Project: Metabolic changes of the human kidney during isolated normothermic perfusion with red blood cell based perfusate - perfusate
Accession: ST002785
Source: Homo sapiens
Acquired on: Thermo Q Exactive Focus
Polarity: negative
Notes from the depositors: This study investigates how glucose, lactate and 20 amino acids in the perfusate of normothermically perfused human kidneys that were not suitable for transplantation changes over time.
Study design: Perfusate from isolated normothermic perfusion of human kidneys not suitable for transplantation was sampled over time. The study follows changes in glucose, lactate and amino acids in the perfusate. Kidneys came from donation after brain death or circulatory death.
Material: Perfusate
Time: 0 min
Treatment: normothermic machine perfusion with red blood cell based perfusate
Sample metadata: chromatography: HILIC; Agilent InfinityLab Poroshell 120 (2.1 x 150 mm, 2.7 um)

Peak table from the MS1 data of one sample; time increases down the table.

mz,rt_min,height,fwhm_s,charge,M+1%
494.049,11.24,2.3e5,8,1,11
131.035,11.24,2.0e5,10,-,-
217.003,11.24,1.8e5,17,-,-
421.041,11.24,1.7e5,18,-,-
472.573,11.24,1.4e5,8,-,-
425.016,11.24,9.2e4,10,-,-
637.591,11.24,5.9e4,7,2,85
366.985,11.24,5.3e4,10,-,-
411.033,11.24,4.2e4,11,-,-
946.145,11.24,3.9e4,8,-,-
308.552,11.24,3.9e4,9,-,-
504.994,11.25,5.0e4,10,-,-
130.948,11.26,1.3e5,23,-,-
164.066,11.26,4.5e4,5,-,-
122.032,11.26,3.5e4,2,-,-
98.967,11.26,5.5e4,32,-,-
212.005,11.27,4.7e4,10,-,-
88.012,11.27,3.4e4,29,-,-
423.038,11.28,6.3e4,18,-,-
328.864,11.28,3.5e4,2,-,-
92.975,11.29,4.7e4,17,-,-
119.001,11.30,4.1e4,3,-,-
96.986,11.30,3.0e4,2,-,-
348.103,11.31,1.4e5,77,-,-
903.194,11.31,3.0e4,11,1,40
88.040,11.32,3.8e4,25,-,-
229.001,11.32,3.3e4,21,-,-
186.985,11.33,1.1e5,12,-,-
165.983,11.33,3.2e4,14,-,-
166.980,11.33,5.8e4,5,-,-
387.997,11.34,1.7e5,13,-,-
140.917,11.34,1.0e5,15,-,-
157.006,11.34,6.4e4,188,-,-
185.989,11.34,5.2e4,12,-,-
96.976,11.35,1.0e5,31,-,-
187.024,11.35,4.2e4,20,-,-
418.031,11.35,7.7e4,10,-,-
119.001,11.35,4.2e4,5,-,-
122.033,11.35,3.5e4,5,-,-
463.978,11.37,9.8e4,11,-,-
126.056,11.37,5.7e4,13,-,-
310.054,11.37,5.4e4,11,-,-
252.876,11.37,3.2e4,15,-,-
349.074,11.37,3.1e4,16,-,-
461.980,11.38,9.9e4,12,-,-
349.098,11.38,8.4e4,63,-,-
122.907,11.38,6.0e4,15,-,-
96.986,11.38,4.0e4,4,-,-
235.896,11.38,3.9e4,9,-,-
168.975,11.38,3.2e4,15,-,-
388.999,11.38,3.2e4,13,-,-
167.057,11.39,1.3e5,68,-,-
175.036,11.39,1.0e5,11,-,-
615.174,11.40,5.9e4,23,1,35
125.900,11.40,4.1e4,9,-,-
202.945,11.40,4.1e4,15,-,-
176.949,11.40,3.2e4,13,-,-
237.894,11.41,4.3e4,10,-,-
168.050,11.41,1.1e5,66,-,-
226.072,11.41,4.0e4,12,-,-
122.033,11.41,3.6e4,5,-,-
237.949,11.41,3.1e4,8,-,-
154.062,11.42,5.6e4,15,-,-
555.153,11.43,1.0e5,22,-,-
205.071,11.43,8.0e4,29,-,-
370.061,11.43,6.5e4,13,-,-
144.975,11.43,3.2e4,19,-,-
172.958,11.43,2.1e5,21,-,-
235.953,11.43,5.7e4,7,-,-
250.878,11.43,3.1e4,14,-,-
110.985,11.44,8.7e4,17,-,-
95.980,11.44,8.4e4,29,-,-
100.985,11.44,7.0e4,20,-,-
247.990,11.44,6.5e4,11,-,-
232.979,11.44,5.7e4,19,-,-
316.116,11.44,4.5e4,10,-,-
151.026,11.44,3.7e4,16,-,-
181.009,11.44,3.0e4,14,-,-
167.983,11.44,8.0e4,30,-,-
142.979,11.44,7.2e4,16,-,-
159.078,11.45,6.4e4,8,-,-
364.055,11.45,4.5e4,26,-,-
125.900,11.45,3.9e4,4,-,-
96.977,11.45,3.9e4,17,-,-
296.038,11.45,3.3e4,10,-,-
114.934,11.46,4.3e4,33,-,-
436.059,11.46,3.9e4,23,-,-
291.217,11.46,3.2e4,10,-,-
154.947,11.46,3.1e4,20,-,-
143.915,11.46,5.5e4,18,-,-
331.114,11.46,4.3e4,6,-,-
308.060,11.46,4.2e4,16,-,-
191.056,11.47,8.7e4,17,-,-
210.992,11.47,6.8e4,15,-,-
225.008,11.47,5.0e4,11,-,-
403.076,11.47,4.6e4,7,-,-
290.949,11.47,3.5e4,6,-,-
166.015,11.47,3.0e4,15,-,-
245.015,11.48,4.6e4,28,-,-
202.035,11.49,9.6e4,17,-,-
